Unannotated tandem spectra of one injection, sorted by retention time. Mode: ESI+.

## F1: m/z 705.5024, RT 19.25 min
<peaks>
145.102 | 3%
189.161 | 3%
209.128 | 3%
223.145 | 3%
243.216 | 3%
255.237 | 3%
319.240 | 3%
319.297 | 3%
350.788 | 3%
431.354 | 3%
559.428 | 3%
564.483 | 3%
703.505 | 3%
705.510 | 100%
</peaks>

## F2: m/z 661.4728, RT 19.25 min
<peaks>
121.102 | 58%
173.077 | 62%
226.943 | 60%
261.129 | 57%
310.260 | 55%
314.256 | 57%
381.233 | 55%
433.262 | 65%
513.238 | 53%
559.061 | 83%
573.435 | 53%
620.431 | 58%
638.920 | 57%
659.508 | 100%
</peaks>

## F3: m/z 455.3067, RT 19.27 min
<peaks>
210.185 | 3%
249.935 | 4%
329.156 | 3%
331.880 | 4%
344.959 | 3%
395.291 | 4%
397.154 | 4%
397.380 | 3%
419.697 | 4%
452.427 | 4%
452.807 | 3%
453.480 | 3%
453.804 | 3%
455.313 | 100%
</peaks>

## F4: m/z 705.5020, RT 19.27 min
<peaks>
117.079 | 3%
158.112 | 3%
213.127 | 3%
213.176 | 4%
273.164 | 3%
282.957 | 3%
289.168 | 3%
352.254 | 5%
358.173 | 3%
563.514 | 7%
612.494 | 3%
702.521 | 4%
703.471 | 5%
705.511 | 100%
</peaks>

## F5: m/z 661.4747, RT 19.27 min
<peaks>
109.105 | 3%
173.071 | 3%
211.011 | 4%
272.164 | 3%
273.196 | 4%
304.843 | 3%
340.272 | 4%
371.889 | 3%
443.148 | 3%
557.259 | 3%
582.483 | 3%
659.489 | 6%
659.549 | 5%
661.483 | 100%
</peaks>

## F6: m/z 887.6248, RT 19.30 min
<peaks>
107.964 | 8%
253.050 | 8%
337.246 | 8%
397.248 | 7%
418.287 | 8%
441.293 | 15%
455.310 | 100%
456.305 | 31%
461.335 | 8%
515.479 | 8%
726.482 | 7%
733.516 | 8%
749.525 | 11%
883.631 | 8%
</peaks>

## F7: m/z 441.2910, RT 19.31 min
<peaks>
183.083 | 9%
210.788 | 10%
223.106 | 9%
227.109 | 8%
305.165 | 8%
363.386 | 9%
421.358 | 13%
434.247 | 9%
438.243 | 11%
438.408 | 15%
439.234 | 21%
439.396 | 18%
439.408 | 12%
441.294 | 100%
</peaks>

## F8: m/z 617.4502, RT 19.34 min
<peaks>
217.098 | 6%
263.248 | 3%
409.271 | 4%
409.915 | 3%
427.036 | 3%
607.793 | 3%
613.878 | 3%
614.457 | 4%
615.082 | 4%
615.419 | 6%
615.465 | 4%
615.515 | 5%
615.549 | 4%
617.458 | 100%
</peaks>

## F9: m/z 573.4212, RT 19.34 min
<peaks>
124.006 | 11%
141.026 | 10%
157.082 | 11%
173.082 | 12%
252.271 | 11%
272.144 | 10%
279.695 | 10%
352.251 | 12%
390.085 | 11%
476.675 | 11%
570.316 | 10%
571.443 | 9%
571.503 | 11%
573.430 | 100%
</peaks>

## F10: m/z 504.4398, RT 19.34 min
<peaks>
151.145 | 33%
157.142 | 29%
221.056 | 36%
293.950 | 32%
370.320 | 28%
395.212 | 32%
397.161 | 30%
405.310 | 29%
469.812 | 32%
501.359 | 42%
502.260 | 33%
502.335 | 81%
502.364 | 56%
504.444 | 100%
</peaks>

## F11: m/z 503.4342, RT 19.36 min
<peaks>
161.106 | 7%
164.073 | 8%
170.060 | 6%
265.965 | 11%
270.986 | 7%
329.982 | 7%
362.017 | 8%
364.324 | 9%
433.182 | 8%
447.874 | 6%
500.359 | 18%
501.240 | 7%
501.368 | 26%
503.441 | 100%
</peaks>

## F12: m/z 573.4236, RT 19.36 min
<peaks>
146.115 | 5%
247.076 | 5%
358.191 | 6%
481.279 | 6%
506.893 | 5%
532.234 | 5%
534.241 | 5%
546.253 | 5%
570.439 | 5%
570.877 | 5%
571.353 | 5%
571.419 | 7%
571.471 | 6%
573.432 | 100%
</peaks>

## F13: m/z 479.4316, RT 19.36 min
<peaks>
113.078 | 10%
159.119 | 11%
225.138 | 10%
227.128 | 10%
227.155 | 10%
235.107 | 11%
254.311 | 10%
321.323 | 26%
322.330 | 15%
421.359 | 26%
441.300 | 14%
461.429 | 26%
462.433 | 36%
479.435 | 100%
</peaks>

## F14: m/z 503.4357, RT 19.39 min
<peaks>
162.961 | 7%
179.178 | 8%
216.915 | 6%
224.097 | 7%
228.959 | 7%
284.194 | 7%
291.287 | 6%
345.706 | 7%
479.391 | 8%
492.978 | 6%
493.318 | 6%
500.362 | 15%
501.358 | 29%
503.443 | 100%
</peaks>

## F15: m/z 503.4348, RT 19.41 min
<peaks>
177.018 | 4%
177.111 | 4%
224.207 | 4%
268.088 | 5%
283.168 | 6%
329.126 | 4%
359.658 | 4%
371.267 | 4%
413.765 | 4%
419.970 | 5%
466.978 | 4%
500.350 | 6%
501.343 | 13%
503.442 | 100%
</peaks>

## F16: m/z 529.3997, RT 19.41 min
<peaks>
107.962 | 3%
173.081 | 6%
228.102 | 4%
265.837 | 3%
409.480 | 4%
412.030 | 3%
467.322 | 3%
470.362 | 4%
471.466 | 3%
498.360 | 6%
526.815 | 4%
527.385 | 4%
527.429 | 5%
529.404 | 100%
</peaks>

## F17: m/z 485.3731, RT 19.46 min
<peaks>
189.941 | 40%
226.082 | 38%
254.076 | 40%
290.245 | 42%
298.172 | 49%
356.266 | 42%
405.682 | 45%
421.210 | 42%
438.479 | 38%
441.314 | 61%
446.972 | 43%
466.318 | 100%
466.384 | 44%
483.287 | 39%
</peaks>

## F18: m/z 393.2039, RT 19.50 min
<peaks>
129.983 | 8%
131.086 | 8%
153.054 | 6%
185.116 | 6%
186.147 | 7%
268.214 | 6%
273.198 | 8%
322.318 | 6%
348.393 | 6%
355.382 | 6%
390.288 | 6%
390.984 | 6%
391.199 | 6%
393.207 | 100%
</peaks>

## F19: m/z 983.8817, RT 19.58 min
<peaks>
217.048 | 8%
226.949 | 7%
233.126 | 7%
266.969 | 7%
331.076 | 9%
455.307 | 11%
456.807 | 7%
503.441 | 100%
504.444 | 43%
505.454 | 12%
547.353 | 7%
920.359 | 7%
981.778 | 9%
981.839 | 8%
</peaks>

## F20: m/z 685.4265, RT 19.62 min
<peaks>
133.081 | 3%
173.078 | 3%
233.162 | 3%
287.249 | 3%
301.212 | 3%
559.475 | 3%
586.834 | 2%
594.996 | 3%
621.458 | 2%
643.996 | 2%
674.923 | 2%
682.488 | 3%
683.872 | 3%
685.434 | 100%
</peaks>

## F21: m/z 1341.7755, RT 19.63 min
<peaks>
226.943 | 58%
289.168 | 55%
290.168 | 52%
550.197 | 57%
650.976 | 43%
680.586 | 72%
683.679 | 61%
685.438 | 100%
686.422 | 34%
861.159 | 46%
963.569 | 49%
1334.971 | 49%
</peaks>

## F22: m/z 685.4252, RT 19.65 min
<peaks>
205.183 | 69%
235.157 | 82%
298.726 | 77%
392.814 | 68%
447.281 | 68%
561.369 | 69%
582.411 | 74%
626.888 | 100%
641.594 | 69%
675.243 | 80%
682.524 | 69%
683.440 | 71%
683.529 | 91%
683.633 | 69%
</peaks>

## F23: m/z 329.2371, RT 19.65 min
<peaks>
121.929 | 72%
231.212 | 80%
272.861 | 85%
274.211 | 85%
285.282 | 67%
286.281 | 67%
287.290 | 100%
327.220 | 72%
</peaks>

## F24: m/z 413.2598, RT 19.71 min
<peaks>
107.965 | 48%
173.079 | 40%
177.032 | 36%
186.906 | 42%
223.978 | 38%
293.838 | 47%
301.139 | 100%
307.912 | 38%
317.305 | 35%
371.157 | 38%
410.251 | 68%
411.146 | 46%
411.319 | 50%
411.342 | 77%
</peaks>

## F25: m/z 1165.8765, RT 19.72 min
<peaks>
503.443 | 100%
504.441 | 36%
505.229 | 5%
506.400 | 12%
506.453 | 5%
539.701 | 5%
685.434 | 57%
685.862 | 5%
686.431 | 29%
686.518 | 5%
687.176 | 5%
687.429 | 8%
687.446 | 16%
1165.893 | 16%
</peaks>

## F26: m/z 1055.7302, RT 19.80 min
<peaks>
226.950 | 10%
358.208 | 5%
393.297 | 61%
394.299 | 16%
399.217 | 4%
430.907 | 6%
480.919 | 4%
506.958 | 4%
561.450 | 5%
685.436 | 100%
686.437 | 34%
687.451 | 11%
715.028 | 5%
1055.732 | 5%
</peaks>

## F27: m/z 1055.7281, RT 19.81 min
<peaks>
281.167 | 5%
325.052 | 6%
373.160 | 5%
393.296 | 60%
393.773 | 5%
394.299 | 19%
430.898 | 5%
674.503 | 7%
685.435 | 100%
686.437 | 40%
687.440 | 17%
688.437 | 6%
787.507 | 5%
1055.740 | 24%
</peaks>

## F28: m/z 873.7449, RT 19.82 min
<peaks>
199.863 | 8%
217.106 | 100%
226.946 | 20%
265.959 | 9%
371.229 | 8%
393.293 | 61%
394.303 | 15%
430.936 | 23%
462.427 | 8%
463.407 | 8%
503.442 | 99%
504.449 | 17%
505.447 | 21%
566.877 | 10%
</peaks>

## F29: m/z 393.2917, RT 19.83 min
<peaks>
126.065 | 1%
158.963 | 1%
166.022 | 1%
225.945 | 1%
239.298 | 2%
242.899 | 1%
255.007 | 2%
256.947 | 1%
257.058 | 1%
284.264 | 1%
296.748 | 1%
317.272 | 1%
331.192 | 1%
393.297 | 100%
</peaks>

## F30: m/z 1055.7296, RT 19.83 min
<peaks>
226.954 | 8%
265.964 | 6%
306.266 | 6%
393.297 | 100%
394.298 | 34%
395.301 | 9%
397.304 | 7%
430.923 | 7%
503.436 | 7%
515.892 | 7%
539.233 | 6%
685.433 | 85%
686.438 | 57%
687.444 | 7%
</peaks>

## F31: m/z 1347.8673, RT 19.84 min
<peaks>
226.958 | 15%
232.175 | 9%
430.911 | 10%
431.899 | 8%
663.417 | 8%
685.434 | 100%
686.428 | 44%
941.704 | 8%
1316.432 | 10%
1332.418 | 9%
1342.786 | 10%
1342.981 | 9%
1343.766 | 22%
1343.780 | 24%
</peaks>

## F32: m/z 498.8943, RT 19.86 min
<peaks>
113.110 | 15%
158.960 | 28%
226.950 | 100%
227.947 | 30%
281.186 | 14%
337.345 | 14%
339.363 | 16%
341.232 | 17%
362.931 | 65%
430.738 | 16%
430.917 | 17%
455.321 | 34%
495.568 | 22%
496.318 | 39%
</peaks>

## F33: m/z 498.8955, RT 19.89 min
<peaks>
157.023 | 10%
158.962 | 25%
211.217 | 12%
217.100 | 9%
226.952 | 100%
270.116 | 9%
294.943 | 20%
337.335 | 24%
362.921 | 25%
371.238 | 10%
433.064 | 11%
434.884 | 11%
477.938 | 11%
496.318 | 10%
</peaks>

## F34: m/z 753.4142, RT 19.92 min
<peaks>
158.962 | 19%
226.948 | 25%
362.922 | 9%
414.376 | 11%
465.211 | 11%
498.924 | 9%
566.894 | 9%
620.426 | 17%
621.428 | 11%
623.373 | 10%
685.433 | 100%
686.443 | 57%
709.470 | 9%
753.419 | 16%
</peaks>

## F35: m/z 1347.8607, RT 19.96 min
<peaks>
226.947 | 12%
430.906 | 6%
433.056 | 5%
548.369 | 5%
685.302 | 5%
685.429 | 100%
686.437 | 53%
687.438 | 13%
687.513 | 5%
1208.779 | 5%
1295.487 | 5%
1342.777 | 5%
1345.886 | 6%
1347.881 | 14%
</peaks>

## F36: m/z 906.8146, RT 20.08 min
<peaks>
158.964 | 15%
226.950 | 100%
227.953 | 13%
228.955 | 7%
242.922 | 7%
362.924 | 51%
430.916 | 32%
499.910 | 7%
566.881 | 14%
634.871 | 31%
702.863 | 18%
703.863 | 8%
770.853 | 27%
838.835 | 15%
</peaks>

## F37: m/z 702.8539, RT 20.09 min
<peaks>
128.009 | 6%
158.963 | 27%
226.949 | 47%
227.952 | 8%
242.921 | 10%
306.178 | 7%
362.923 | 32%
430.912 | 100%
431.919 | 13%
498.904 | 27%
499.915 | 11%
566.892 | 8%
634.884 | 12%
677.332 | 7%
</peaks>

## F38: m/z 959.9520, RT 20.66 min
<peaks>
277.181 | 74%
401.708 | 72%
704.506 | 96%
723.610 | 67%
797.010 | 93%
799.603 | 72%
828.020 | 100%
864.180 | 81%
883.638 | 70%
</peaks>

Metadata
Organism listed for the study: Microbial and fungal isolates from lichen
Instrument: maXis
Material: agar culture extract
Project: Lichen isolates
MassIVE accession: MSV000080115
